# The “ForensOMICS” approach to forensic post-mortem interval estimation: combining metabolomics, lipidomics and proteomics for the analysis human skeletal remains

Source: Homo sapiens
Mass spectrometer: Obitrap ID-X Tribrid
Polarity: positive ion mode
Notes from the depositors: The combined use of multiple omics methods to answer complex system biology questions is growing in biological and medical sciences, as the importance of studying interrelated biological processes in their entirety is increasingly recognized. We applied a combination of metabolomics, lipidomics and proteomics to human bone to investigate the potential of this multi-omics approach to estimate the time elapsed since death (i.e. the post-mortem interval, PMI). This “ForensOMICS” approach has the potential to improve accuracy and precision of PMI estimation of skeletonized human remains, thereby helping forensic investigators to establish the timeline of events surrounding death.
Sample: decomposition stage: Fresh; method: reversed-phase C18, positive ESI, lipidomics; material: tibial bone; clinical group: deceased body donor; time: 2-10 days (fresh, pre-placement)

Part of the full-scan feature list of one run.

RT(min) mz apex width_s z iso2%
14.46 946.7714 5.7e5 3 - -
14.46 945.6541 5.6e5 3 - -
14.46 905.6990 5.4e5 4 - -
14.46 702.5021 5.1e5 3 - -
14.46 922.6702 5.0e5 3 - -
14.46 520.3346 4.0e5 4 - -
14.47 813.6866 2.5e6 3 1 -
14.47 879.7444 1.7e6 3 1 -
14.47 787.6709 1.7e6 3 1 -
14.47 800.0616 1.3e6 4 2 -
14.47 880.1160 1.2e6 3 - -
14.47 822.0746 1.1e6 4 - -
14.47 734.5238 1.0e6 3 - -
14.47 930.8473 1.0e6 3 - -
14.47 607.4316 1.0e6 3 - -
14.47 638.5737 9.7e5 3 - -
14.47 756.5368 9.6e5 3 - -
14.47 878.6434 8.7e5 3 - -
14.47 964.7167 7.8e5 3 - -
14.47 1096.7957 6.5e5 4 1 -
14.47 648.6313 6.4e5 3 1 -
14.47 866.1000 6.2e5 3 - -
14.47 636.5583 6.0e5 4 - -
14.47 923.6401 5.2e5 3 2 -
14.47 909.7169 4.8e5 3 - -
14.47 524.7106 4.5e5 4 - -
14.47 822.5756 4.5e5 3 - -
14.47 616.4918 4.0e5 3 - -
14.47 938.7546 3.8e5 3 - -
14.47 622.6152 3.7e5 4 - -
14.47 877.6679 3.7e5 4 - -
14.48 901.6281 9.9e5 3 2 -
14.48 815.0794 8.6e5 3 - -
14.48 1037.7780 8.6e5 3 1 -
14.48 578.4153 5.4e5 10 - -
14.48 651.1233 4.2e5 15 - -
14.48 554.0612 4.1e5 5 - -
14.57 872.7713 1.6e6 5 - -
14.57 916.7965 5.3e5 3 - -
14.57 908.7870 3.8e5 3 1 -
14.58 932.7915 1.2e6 2 1 -
14.58 906.7745 9.3e5 5 - -
14.58 899.7902 7.2e5 3 - -
14.58 930.7766 6.9e5 3 1 -
14.58 820.7397 5.8e5 5 - -
14.58 960.8236 4.2e5 3 1 -
14.83 732.5501 2.9e6 2 1 -
14.83 628.5022 2.8e6 2 1 -
14.83 755.5341 2.8e6 3 1 -
14.83 734.0227 2.6e6 4 1 -
14.83 835.5887 2.5e6 3 2 -
14.83 932.7933 2.4e6 4 - -
14.83 540.4133 2.3e6 2 1 -
14.83 1036.7760 2.3e6 2 1 18
14.83 1080.8026 2.3e6 2 1 19
14.83 848.7722 2.3e6 2 1 -
14.83 452.3972 2.3e6 2 1 -
14.83 992.7495 2.2e6 2 1 17
14.83 948.7228 2.2e6 2 1 -
14.83 496.3872 2.1e6 2 1 -
14.83 857.6020 2.1e6 3 2 -
14.83 898.7884 2.0e6 3 1 -
14.83 1124.8288 2.0e6 2 1 25
14.83 834.6180 2.0e6 3 1 -
14.83 904.6964 2.0e6 2 1 12
14.83 584.4395 2.0e6 2 1 -
14.83 672.5288 1.9e6 2 1 -
14.83 860.6702 1.9e6 2 1 -
14.83 906.7769 1.9e6 5 - -
14.83 776.5763 1.9e6 2 1 -
14.83 846.7572 1.9e6 2 1 -
14.83 1168.8554 1.8e6 2 1 24
14.83 799.5603 1.8e6 3 1 -
14.83 628.4660 1.8e6 2 1 23
14.83 816.6439 1.8e6 2 1 -
14.83 930.7783 1.7e6 3 - -
14.83 452.3607 1.6e6 3 1 -
14.83 772.6175 1.5e6 2 1 -
14.83 672.4923 1.5e6 3 1 22
14.83 964.7179 1.5e6 3 1 -
14.83 363.3124 1.4e6 3 - -
14.83 814.5793 1.4e6 3 - -
14.83 920.6913 1.4e6 2 1 -
14.83 1052.7708 1.4e6 2 1 -
14.83 876.6648 1.4e6 3 1 -
14.83 728.5915 1.3e6 2 1 -
14.83 832.6389 1.3e6 2 1 -
14.83 716.5551 1.3e6 2 1 -
14.83 878.6441 1.2e6 3 - -
14.83 879.6145 1.2e6 4 2 -
14.83 646.4714 1.2e6 4 - -
14.83 822.0749 1.2e6 3 2 -
14.83 1008.7442 1.1e6 3 1 -
14.83 1096.7975 1.1e6 2 1 -
14.83 388.2565 1.1e6 3 - -
14.83 620.4400 1.1e6 2 - -
14.83 901.6284 1.1e6 3 2 -
14.83 716.5183 1.1e6 3 1 23
14.83 576.4137 1.1e6 2 1 -
14.83 532.3875 1.0e6 2 - -
